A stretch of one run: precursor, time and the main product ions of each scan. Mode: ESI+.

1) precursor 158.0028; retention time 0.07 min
abundant [above 50% of base peak]:
125.0025
less abundant [10-50%]:
97.0077 / 106.9920
low abundance [below 10%]:
78.9970 / 148.0184

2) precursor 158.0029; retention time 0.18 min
abundant [above 50% of base peak]:
125.0024
less abundant [10-50%]:
97.0077 / 106.9919
low abundance [below 10%]:
78.9969 / 148.0186

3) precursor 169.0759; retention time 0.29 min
abundant [above 50% of base peak]:
169.0759
less abundant [10-50%]:
128.0191 / 146.0298
low abundance [below 10%]:
100.0243 / 118.0348 / 110.0084 / 105.0032 / 86.9927 / 136.0453 / 68.9821 / 164.0403 / 82.0137 / 70.0650 / 151.0351

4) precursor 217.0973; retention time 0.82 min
abundant [above 50% of base peak]:
100.0393 / 175.0865
less abundant [10-50%]:
118.0650 / 157.0761 / 72.0444 / 130.0650 / 158.0601
low abundance [below 10%]:
196.0622 / 171.0917 / 199.0852 / 149.0121 / 91.0541 / 129.0699 / 168.0495 / 120.0809 / 56.9650 / 205.0681

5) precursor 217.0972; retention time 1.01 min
abundant [above 50% of base peak]:
100.0393 / 175.0865
less abundant [10-50%]:
118.0650 / 157.0761 / 72.0444 / 130.0650 / 158.0601
low abundance [below 10%]:
171.0918 / 199.0861 / 129.0694 / 121.0650 / 91.0543 / 144.0809

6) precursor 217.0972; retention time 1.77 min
abundant [above 50% of base peak]:
100.0393 / 175.0864
less abundant [10-50%]:
118.0650 / 157.0760 / 72.0444 / 130.0650 / 158.0600
low abundance [below 10%]:
171.0913 / 199.0862 / 129.0696

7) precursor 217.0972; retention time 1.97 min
abundant [above 50% of base peak]:
100.0393 / 175.0865
less abundant [10-50%]:
118.0650 / 157.0761 / 72.0444 / 130.0650 / 158.0601
low abundance [below 10%]:
199.0854 / 171.0914 / 172.1122

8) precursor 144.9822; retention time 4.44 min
abundant [above 50% of base peak]:
121.9661 / 122.0191
less abundant [10-50%]:
62.9292 / 144.9822
low abundance [below 10%]:
103.9554 / 97.0077 / 140.0294 / 99.0441 / 93.0366 / 69.0921 / 86.0680

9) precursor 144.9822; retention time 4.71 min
abundant [above 50% of base peak]:
121.9661 / 122.0192
less abundant [10-50%]:
62.9292 / 144.9824
low abundance [below 10%]:
97.0077 / 103.9557 / 99.0439 / 140.0296 / 93.0368 / 78.9970 / 127.0385 / 86.0678 / 104.0085 / 85.0646

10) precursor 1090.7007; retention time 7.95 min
abundant [above 50% of base peak]:
1090.7007
less abundant [10-50%]:
721.4495 / 977.6172 / 846.5237 / 608.3639 / 405.2844 / 774.5381 / 864.5341
low abundance [below 10%]:
334.2473 / 495.2796 / 477.2692 / 703.5015 / 379.2686 / 380.2530 / 267.1678 / 748.5227 / 164.0686 / 392.2397 / 749.5079 / 1072.6895 / 892.5031 / 156.0273 / 648.3234 / 194.0425 / 382.1952 / 590.4214 / 959.6095 / 779.4232

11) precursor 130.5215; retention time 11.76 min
abundant [above 50% of base peak]:
84.0444
less abundant [10-50%]:
85.0069 / 108.0228
low abundance [below 10%]:
97.0079 / 126.9716 / 85.0477 / 67.9348 / 97.0151 / 94.0121 / 84.0808 / 120.0234 / 88.9525 / 57.0701 / 74.0962

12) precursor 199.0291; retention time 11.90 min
abundant [above 50% of base peak]:
125.0025
less abundant [10-50%]:
158.0030 / 106.9920 / 176.0134 / 97.0077
low abundance [below 10%]:
74.0964 / 78.9970 / 148.0186 / 130.0079 / 100.0758 / 120.0236 / 69.0699

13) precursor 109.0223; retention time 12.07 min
abundant [above 50% of base peak]:
87.0041
less abundant [10-50%]:
86.0064 / 96.0094
low abundance [below 10%]:
95.0117 / 77.9986 / 81.0334 / 77.0009 / 72.9370 / 90.9477

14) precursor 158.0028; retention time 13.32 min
abundant [above 50% of base peak]:
125.0024
less abundant [10-50%]:
97.0077 / 106.9919
low abundance [below 10%]:
78.9969 / 148.0186 / 55.9347 / 111.9684 / 158.0036

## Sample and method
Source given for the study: community of bacterial strains
Mass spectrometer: Q Exactive Plus
Study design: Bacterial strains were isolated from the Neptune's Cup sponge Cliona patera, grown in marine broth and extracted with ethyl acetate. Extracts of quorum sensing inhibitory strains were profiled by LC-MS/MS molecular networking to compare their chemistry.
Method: Q Exactive Plus, C18, positive mode
Medium: marine broth
Material: bacterial culture ethyl acetate extract
Setting: sponge inner cup
Extract: ethyl acetate
Dataset: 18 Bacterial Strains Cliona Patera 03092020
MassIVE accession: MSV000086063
